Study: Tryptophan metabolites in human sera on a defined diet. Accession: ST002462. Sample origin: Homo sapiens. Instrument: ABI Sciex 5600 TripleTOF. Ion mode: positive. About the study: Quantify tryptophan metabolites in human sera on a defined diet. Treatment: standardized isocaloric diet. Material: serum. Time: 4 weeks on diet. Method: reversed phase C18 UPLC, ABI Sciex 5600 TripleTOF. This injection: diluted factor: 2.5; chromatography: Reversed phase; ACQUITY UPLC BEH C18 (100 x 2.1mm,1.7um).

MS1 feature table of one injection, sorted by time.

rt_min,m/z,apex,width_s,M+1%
9.32,160.976,1.1e2,28,-
9.32,245.107,1.1e2,12,-
9.32,101.949,1.0e2,28,-
9.32,207.123,8.1e1,25,-
9.32,83.945,6.2e1,32,-
9.35,231.201,3.1e2,14,-
9.35,299.174,3.0e2,23,-
9.35,191.126,2.1e2,37,-
9.35,165.106,1.3e2,74,-
9.35,337.199,1.1e2,23,-
9.35,271.147,9.3e1,18,-
9.35,103.964,8.4e1,133,-
9.43,183.120,3.5e2,16,-
9.43,293.170,3.4e2,14,-
9.43,369.230,2.4e2,25,-
9.43,135.093,2.3e2,23,-
9.43,371.142,1.5e2,16,-
9.43,138.991,9.6e1,51,-
9.43,172.008,8.2e1,37,-
9.43,125.975,7.8e1,97,-
9.43,270.308,7.4e1,64,-
9.43,365.234,6.9e1,28,-
9.51,294.275,4.9e2,18,-
9.51,97.970,2.9e2,57,-
9.51,55.011,2.8e2,71,-
9.51,366.268,2.1e2,51,-
9.51,71.934,2.1e2,23,-
9.51,235.156,1.9e2,32,-
9.51,195.157,1.8e2,16,-
9.51,274.118,1.8e2,23,-
9.51,302.175,1.6e2,37,-
9.51,392.332,1.4e2,32,-
9.51,277.247,1.3e2,48,-
9.51,465.499,8.5e1,28,-
9.51,59.053,7.0e1,34,-
9.55,250.168,5.9e2,9,-
9.55,126.974,4.6e2,62,-
9.55,214.201,3.6e2,14,-
9.55,292.220,2.0e2,18,-
9.55,393.341,1.6e2,32,-
9.55,191.955,9.3e1,57,-
9.55,101.972,9.1e1,90,-
9.55,144.079,7.6e1,18,-
9.55,102.961,5.5e1,28,-
9.58,232.161,2.8e2,9,-
9.58,307.186,2.0e2,37,-
9.58,69.998,2.0e2,39,-
9.58,102.021,8.9e1,16,-
9.58,137.074,7.7e1,37,-
9.62,115.950,2.2e2,14,-
9.62,161.028,1.6e2,55,-
9.62,95.093,1.5e2,14,-
9.62,172.115,9.8e1,14,-
9.62,110.018,7.9e1,67,-
9.62,204.107,7.1e1,18,-
9.66,111.089,3.9e2,12,-
9.66,155.122,3.5e2,18,-
9.66,139.087,2.0e2,14,-
9.66,137.109,1.3e2,34,-
9.66,237.172,1.2e2,18,-
9.66,172.150,9.8e1,16,-
9.66,297.201,9.1e1,21,-
9.66,123.109,6.6e1,46,-
9.66,155.017,5.9e1,23,-
9.74,197.100,5.3e2,14,-
9.74,84.003,1.8e2,76,-
9.74,371.359,1.4e2,46,-
9.74,308.251,1.3e2,32,-
9.74,163.089,8.1e1,18,-
9.74,158.097,6.0e1,18,-
9.74,81.943,4.4e1,32,-
9.78,355.214,6.0e2,21,-
9.78,186.974,4.5e2,11,-
9.78,353.355,4.3e2,14,-
9.78,389.296,3.4e2,16,-
9.78,205.106,3.1e2,18,-
9.78,171.117,3.0e2,46,-
9.78,159.978,2.8e2,21,-
9.78,107.959,2.5e2,9,-
9.78,97.961,2.4e2,21,-
9.78,155.097,2.4e2,14,-
9.78,223.155,2.1e2,18,-
9.78,131.980,2.0e2,14,-
9.78,122.975,1.6e2,41,-
9.78,249.136,1.4e2,60,-
9.78,239.263,1.2e2,11,-
9.78,143.123,1.1e2,16,-
9.78,132.113,1.0e2,16,-
9.78,147.128,9.6e1,37,-
9.78,225.983,9.5e1,32,-
9.78,127.087,8.9e1,46,-
9.78,86.103,5.9e1,18,-
9.78,111.053,5.1e1,18,-
9.81,269.165,2.8e2,16,-
9.81,263.154,2.1e2,23,-
9.81,348.254,2.0e2,30,-
9.81,102.099,8.8e1,120,-
9.85,53.847,1.7e2,67,-
9.89,366.182,1.1e2,32,-
9.93,214.203,2.4e2,18,-
9.93,207.122,1.1e2,28,-
9.93,158.133,7.2e1,32,-
9.93,133.113,6.0e1,14,-
9.93,143.047,5.5e1,30,-
9.93,351.219,5.3e1,23,-
9.97,267.187,6.0e2,9,-
9.97,153.105,3.1e2,9,-
9.97,157.138,2.9e2,7,-
9.97,97.109,2.0e2,14,-
9.97,107.094,1.7e2,14,-
9.97,332.131,9.5e1,14,-
9.97,158.169,6.8e1,23,-
9.97,171.096,6.8e1,11,-
9.97,293.209,6.4e1,18,-
9.97,128.082,5.8e1,14,-
9.97,83.946,5.7e1,18,-
10.01,182.980,1.4e2,55,-
10.01,323.183,1.3e2,16,-
10.04,153.141,5.4e2,18,-
10.04,315.215,4.3e2,14,-
10.04,135.128,3.8e2,16,-
10.04,181.140,1.5e2,16,-
10.04,211.154,1.1e2,46,-
10.04,209.102,1.0e2,23,-
10.04,97.073,7.0e1,14,-
10.04,155.017,6.7e1,18,-
10.04,195.123,6.4e1,16,-
10.12,56.053,1.7e2,21,-
10.12,175.131,6.7e1,28,-
10.12,102.962,6.1e1,18,-
10.16,90.514,2.2e2,28,-
10.20,53.017,3.1e2,18,-
10.20,69.049,1.8e2,99,-
10.20,123.064,1.0e2,46,-
10.20,159.978,9.9e1,39,-
10.20,249.174,9.4e1,16,-
10.20,234.008,8.8e1,23,-
10.20,337.198,8.2e1,16,-
10.20,73.950,6.7e1,34,-
10.20,130.098,6.4e1,30,-
10.20,125.997,6.3e1,28,-
10.20,199.189,6.1e1,21,-
10.20,86.066,5.2e1,30,-
10.24,364.251,4.7e2,16,-
10.24,80.055,4.3e2,21,-
10.24,393.341,3.7e2,16,-
10.24,140.082,3.7e2,14,-
10.24,94.974,3.0e2,25,-
10.24,234.114,2.8e2,9,-
10.24,129.078,2.8e2,14,-
10.24,124.097,2.8e2,30,-
10.24,104.016,1.9e2,23,-
10.24,155.084,7.7e1,18,-
10.27,310.272,3.4e2,21,-
10.27,307.184,2.2e2,18,-
10.27,305.191,2.0e2,23,-
10.27,477.359,1.8e2,21,-
10.27,371.357,1.8e2,21,-
10.27,169.101,1.6e2,16,-
10.27,97.974,1.4e2,12,-
10.27,291.187,1.4e2,25,-
10.27,302.176,1.1e2,21,-
10.27,172.150,1.1e2,46,-
10.27,167.123,9.1e1,80,-
10.27,138.991,8.4e1,18,-
10.27,181.102,7.5e1,21,-
10.27,165.106,6.3e1,28,-
10.27,144.115,6.3e1,21,-
10.27,87.946,6.1e1,21,-
10.39,129.065,5.1e2,11,-
10.39,197.138,3.3e2,16,-
10.39,273.198,2.8e2,21,-
10.39,293.169,2.4e2,21,-
10.39,207.158,2.0e2,32,-
10.39,317.181,1.8e2,21,-
10.39,101.068,1.5e2,11,-
10.39,395.379,8.9e1,21,-
10.39,171.094,6.9e1,25,-
10.39,105.078,6.1e1,32,-
10.39,132.016,5.6e1,30,-
10.43,254.199,5.0e2,21,-
10.43,179.160,4.7e2,7,-
10.43,234.118,1.1e2,32,-
10.43,306.241,9.9e1,21,-
10.47,265.171,5.4e2,11,-
10.47,419.309,2.5e2,23,-
10.47,313.179,2.2e2,18,-
10.47,235.157,1.6e2,30,-
10.47,319.189,1.2e2,18,-
10.47,200.094,6.7e1,39,-
10.50,346.299,4.5e2,14,-
10.54,276.262,3.9e2,39,-
10.54,335.276,3.4e2,28,-
10.54,239.114,2.2e2,62,-
10.54,328.283,1.6e2,23,-
10.54,324.253,1.5e2,18,-
10.54,275.193,1.0e2,23,-
10.54,385.229,9.7e1,21,-
10.54,151.126,8.5e1,37,-
10.54,155.097,7.5e1,23,-
